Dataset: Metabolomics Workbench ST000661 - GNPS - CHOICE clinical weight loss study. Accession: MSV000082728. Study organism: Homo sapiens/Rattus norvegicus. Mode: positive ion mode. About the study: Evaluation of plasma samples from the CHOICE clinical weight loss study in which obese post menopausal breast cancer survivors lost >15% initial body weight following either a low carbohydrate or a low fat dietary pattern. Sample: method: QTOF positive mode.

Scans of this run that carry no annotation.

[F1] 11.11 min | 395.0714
strong (>30%): 201.045 395.076
medium (5-30%): 98.939 140.984

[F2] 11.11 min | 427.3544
strong (>30%): 427.353 165.093
medium (5-30%): 366.941 139.113 146.870
weak (<5%): 233.013 217.012 205.119 191.112

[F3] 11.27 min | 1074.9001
strong (>30%): 1074.911
medium (5-30%): 1027.836 997.791 757.546 1057.885
weak (<5%): 505.262 1039.872 880.968 252.983 773.531 523.278 989.850 686.943 1009.802

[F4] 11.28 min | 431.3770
strong (>30%): 237.083 195.036
medium (5-30%): 116.969 431.378
weak (<5%): 134.979

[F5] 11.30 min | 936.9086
strong (>30%): 635.594 607.564
medium (5-30%): 663.616 551.503 662.613 579.523 578.517 636.599 637.594 637.613 661.622 606.557 605.550 664.626 633.572 633.614 829.670
weak (<5%): 691.639 550.487 665.624 634.585 577.513

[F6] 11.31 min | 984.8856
strong (>30%): 984.889
medium (5-30%): 685.612 603.540 973.864 663.642 711.617
weak (<5%): 575.504 973.819 576.517 287.240 967.853 605.529 604.547 687.630

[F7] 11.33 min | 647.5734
strong (>30%): 647.574
weak (<5%): 259.062 217.016 453.327 229.206 411.046 629.532 593.843 173.134 273.266 453.108 453.357 369.356 185.137 629.023 133.113 121.099 119.090 453.093

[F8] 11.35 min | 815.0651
strong (>30%): 621.039 603.028 797.057 427.011 815.069
medium (5-30%): 445.020 324.909

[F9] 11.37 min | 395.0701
strong (>30%): 201.044 395.072
medium (5-30%): 140.986 98.941 335.052
weak (<5%): 219.054 159.001 353.937

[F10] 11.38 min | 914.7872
strong (>30%): 914.796
medium (5-30%): 486.428 165.091 429.372
weak (<5%): 832.600 826.647 829.536 720.552 896.725 603.529 744.458 485.423

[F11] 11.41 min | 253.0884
strong (>30%): 195.036 116.969 59.065
medium (5-30%): 253.089 134.978
weak (<5%): 114.953 88.938 152.990

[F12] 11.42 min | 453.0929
strong (>30%): 259.066
medium (5-30%): 453.098 217.020

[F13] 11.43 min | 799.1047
strong (>30%): 411.045 217.018 605.073
medium (5-30%): 799.103 587.060
weak (<5%): 781.081

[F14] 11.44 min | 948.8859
strong (>30%): 948.882
medium (5-30%): 649.607 651.606 675.629 577.521
weak (<5%): 647.594 369.351 703.660 677.636 563.504 551.492 677.662 931.860 549.488 689.641 605.546 483.431 888.689 217.019

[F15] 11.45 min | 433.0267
strong (>30%): 239.000
medium (5-30%): 217.018 433.029
weak (<5%): 238.089 195.041

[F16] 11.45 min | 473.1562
strong (>30%): 237.081 195.034
medium (5-30%): 116.970 279.094 201.048

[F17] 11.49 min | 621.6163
strong (>30%): 621.612
medium (5-30%): 195.036 565.239
weak (<5%): 309.042 509.178 385.218 99.120 85.102

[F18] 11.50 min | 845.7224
strong (>30%): 785.660 845.721 743.609 827.708 473.326 803.689 743.631
medium (5-30%): 221.045 725.593 786.580 785.689 815.645 179.004 579.522 575.549 827.687 489.323 461.304 787.593 743.349 600.498 473.339
weak (<5%): 827.747

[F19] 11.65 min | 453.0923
strong (>30%): 259.065
medium (5-30%): 217.018 453.092

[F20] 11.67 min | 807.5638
strong (>30%): 807.565
medium (5-30%): 744.459 722.474 748.490 184.074 624.508
weak (<5%): 682.306 624.586 393.033 805.010 712.334 696.305 613.192 185.094 444.028 747.303 602.538 185.079 749.373 747.509 746.395

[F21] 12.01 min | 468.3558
strong (>30%): 468.356
medium (5-30%): 385.978 202.060 217.018
weak (<5%): 188.041 425.333 195.035 189.052

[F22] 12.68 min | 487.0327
strong (>30%): 427.009
medium (5-30%): 232.984 324.910 146.874 195.037 487.030 450.984
weak (<5%): 445.014

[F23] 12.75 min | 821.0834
strong (>30%): 626.994 433.026 609.046 803.067 393.036 239.000 627.051
medium (5-30%): 821.079 450.977 217.018 540.885
weak (<5%): 584.946

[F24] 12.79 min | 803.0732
strong (>30%): 393.035 803.068 609.045
weak (<5%): 217.018 377.060

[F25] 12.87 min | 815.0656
strong (>30%): 603.029 621.039 797.055 427.011 815.064
medium (5-30%): 324.905
weak (<5%): 445.022

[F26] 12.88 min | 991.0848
strong (>30%): 603.028 797.056
medium (5-30%): 973.072 991.077
weak (<5%): 500.921 560.980 427.010

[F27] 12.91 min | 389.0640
strong (>30%): 195.037 116.969
medium (5-30%): 371.055 389.065 134.979

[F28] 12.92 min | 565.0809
strong (>30%): 371.055
medium (5-30%): 195.036 329.008 565.082 310.997
weak (<5%): 116.969 268.950

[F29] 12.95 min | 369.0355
strong (>30%): 369.036 195.034 326.996
medium (5-30%): 116.968 351.029 206.877 193.018 156.998 128.967 308.988 266.918
weak (<5%): 116.979 268.952 108.927 159.011 308.967 175.011

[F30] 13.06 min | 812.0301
strong (>30%): 618.002
medium (5-30%): 812.031 441.986
weak (<5%): 515.900 575.954

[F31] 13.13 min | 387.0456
strong (>30%): 195.036 116.969 369.038
medium (5-30%): 193.020 387.046
weak (<5%): 134.980 128.970 114.955 156.999

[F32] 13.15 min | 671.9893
strong (>30%): 441.986 618.003 636.016
medium (5-30%): 671.988 477.964 339.883 195.038
weak (<5%): 459.995 371.872 355.889

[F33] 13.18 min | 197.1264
strong (>30%): 116.968 197.127
medium (5-30%): 113.035 117.973 88.940 114.952 155.077 118.975 136.983 155.980 155.086
weak (<5%): 155.099

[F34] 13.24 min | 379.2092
strong (>30%): 149.023 195.039 256.995 319.008 258.966 214.952
medium (5-30%): 361.017 220.937 116.969 261.147 101.060 361.035 258.942 318.985 256.962 196.946 194.090 279.091 71.089
weak (<5%): 234.927 121.025 57.072

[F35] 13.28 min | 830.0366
strong (>30%): 618.003 812.030
medium (5-30%): 441.985 636.016
weak (<5%): 515.900

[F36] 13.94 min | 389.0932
strong (>30%): 195.036 116.969
medium (5-30%): 371.053
weak (<5%): 134.979
